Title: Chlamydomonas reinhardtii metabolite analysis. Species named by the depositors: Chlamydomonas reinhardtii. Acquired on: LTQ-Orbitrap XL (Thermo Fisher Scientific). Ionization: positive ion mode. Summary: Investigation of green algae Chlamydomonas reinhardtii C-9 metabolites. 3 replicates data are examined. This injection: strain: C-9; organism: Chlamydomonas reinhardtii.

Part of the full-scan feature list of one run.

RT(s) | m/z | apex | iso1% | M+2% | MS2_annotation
712 | 174.0386 | 4.7e5 | 6 | - |
712 | 247.1288 | 2.1e5 | - | - |
714 | 165.0547 | 2.6e6 | 14 | - |
714 | 333.1305 | 4.4e5 | 15 | - |
714 | 248.1128 | 3.4e5 | 10 | - |
714 | 420.6545 | 3.2e5 | 46 | - |
717 | 152.0566 | 4.3e7 | 0 | - | guanine, C5H5N5O [M+H]+
717 | 183.0845 | 4.7e6 | - | - |
717 | 303.1060 | 3.0e6 | 11 | - |
717 | 153.0600 | 2.3e6 | 2 | - |
717 | 153.0538 | 8.0e5 | 4 | - |
717 | 885.9395 | 4.2e5 | 82 | - |
717 | 760.3301 | 3.6e5 | 35 | 8 |
717 | 756.2544 | 3.3e5 | 21 | - |
719 | 247.0746 | 2.8e6 | 11 | 4 |
721 | 152.0566 | 2.6e7 | 0 | - | guanine, C5H5N5O [M+H]+
730 | 175.1077 | 1.7e6 | 6 | - |
730 | 207.0798 | 4.6e5 | 7 | - |
730 | 1159.7493 | 2.9e5 | 72 | 23 |
730 | 326.1444 | 2.8e5 | 13 | - |
734 | 541.2806 | 5.0e5 | - | - |
734 | 247.1288 | 3.0e5 | 9 | - |
740 | 171.1492 | 7.1e5 | - | - |
740 | 246.1448 | 4.0e5 | 10 | - |
743 | 164.0917 | 7.9e5 | - | - |
743 | 150.0774 | 4.0e5 | 5 | - |
753 | 420.1798 | 3.3e5 | 18 | - |
756 | 282.1196 | 2.4e5 | - | - |
759 | 400.1461 | 4.1e5 | 17 | - |
766 | 151.0390 | 2.6e5 | 11 | - |
766 | 200.0441 | 2.2e5 | - | - |
769 | 150.0774 | 6.7e5 | 5 | - |
769 | 247.1288 | 2.0e5 | - | - |
772 | 346.0546 | 1.1e6 | 10 | - |
775 | 239.1026 | 5.5e5 | 11 | - |
775 | 283.1288 | 4.1e5 | 14 | - |
775 | 244.0580 | 3.0e5 | - | - |
778 | 330.0597 | 7.9e5 | 11 | - |
778 | 260.1604 | 2.1e5 | 11 | - |
784 | 219.1339 | 3.5e5 | - | - |
787 | 247.0576 | 5.1e5 | - | - |
787 | 246.1448 | 3.5e5 | 11 | - |
793 | 164.0916 | 4.7e7 | 0 | - | C6H14NO4+
793 | 205.1183 | 5.0e5 | 6 | - |
795 | 187.1077 | 1.6e6 | 8 | - |
795 | 385.2192 | 3.2e5 | 24 | - |
798 | 164.0880 | 2.0e6 | - | - |
798 | 1264.7806 | 8.9e5 | 81 | 33 |
798 | 164.0857 | 6.1e5 | - | - |
798 | 164.0972 | 3.8e5 | 15 | 64 |
801 | 164.0983 | 8.6e5 | 7 | 28 |
801 | 164.0959 | 5.7e5 | 10 | 8 |
801 | 164.0996 | 3.7e5 | 15 | 65 |
801 | 164.0821 | 3.6e5 | - | - |
801 | 164.1067 | 2.3e5 | - | - |
803 | 164.0915 | 1.9e8 | 6 | 1 | C6H14NO4+
803 | 165.0949 | 1.3e7 | 2 | 1 |
803 | 277.0893 | 1.1e6 | 8 | - |
803 | 672.1783 | 5.7e5 | 24 | - |
803 | 410.1421 | 5.4e5 | 14 | - |
803 | 509.0938 | 4.4e5 | 16 | - |
803 | 418.1917 | 3.3e5 | - | - |
803 | 770.1555 | 2.1e5 | - | - |
805 | 164.0772 | 2.6e5 | 14 | - |
805 | 251.0696 | 2.2e5 | - | - |
808 | 269.0396 | 2.6e5 | - | - |
810 | 164.0917 | 7.1e7 | - | - | C6H14NO4+
810 | 346.0093 | 4.6e5 | 13 | - |
816 | 171.0052 | 4.3e5 | - | - |
816 | 323.0113 | 4.2e5 | 6 | - |
816 | 271.0400 | 3.4e5 | 6 | - |
819 | 161.0920 | 1.6e6 | 6 | - |
832 | 164.0918 | 1.7e6 | - | - |
832 | 821.4057 | 1.3e6 | 89 | - |
832 | 270.0518 | 6.1e5 | - | - |
832 | 171.1492 | 4.5e5 | - | - |
832 | 832.3966 | 3.6e5 | 80 | - |
832 | 189.1234 | 2.5e5 | - | - |
832 | 248.0699 | 2.1e5 | - | - |
835 | 1190.7441 | 2.2e5 | 67 | 25 |
838 | 258.1310 | 2.5e7 | 10 | 1 |
838 | 274.1050 | 1.0e6 | 9 | 7 |
838 | 844.4227 | 6.0e5 | 51 | 13 |
838 | 216.0437 | 4.9e5 | 7 | 3 |
838 | 326.1185 | 4.3e5 | - | - |
838 | 217.1183 | 3.1e5 | 8 | - |
840 | 561.2606 | 1.2e6 | 21 | 3 |
840 | 629.2479 | 2.1e5 | 19 | - |
843 | 493.2729 | 1.6e7 | 21 | 3 |
843 | 205.1183 | 4.8e5 | 7 | - |
843 | 1358.8203 | 2.9e5 | 77 | 38 |
843 | 509.2470 | 2.3e5 | 18 | - |
845 | 728.4152 | 1.2e6 | 36 | 8 |
845 | 306.1658 | 6.3e5 | 13 | - |
845 | 796.4028 | 3.1e5 | 35 | - |
848 | 236.1491 | 2.6e7 | 11 | 1 | C10H22NO5+
848 | 173.0921 | 1.4e6 | 6 | - |
848 | 471.2911 | 5.2e5 | 21 | - |
848 | 378.0897 | 3.6e5 | 10 | - |
850 | 236.1443 | 2.8e5 | - | - |
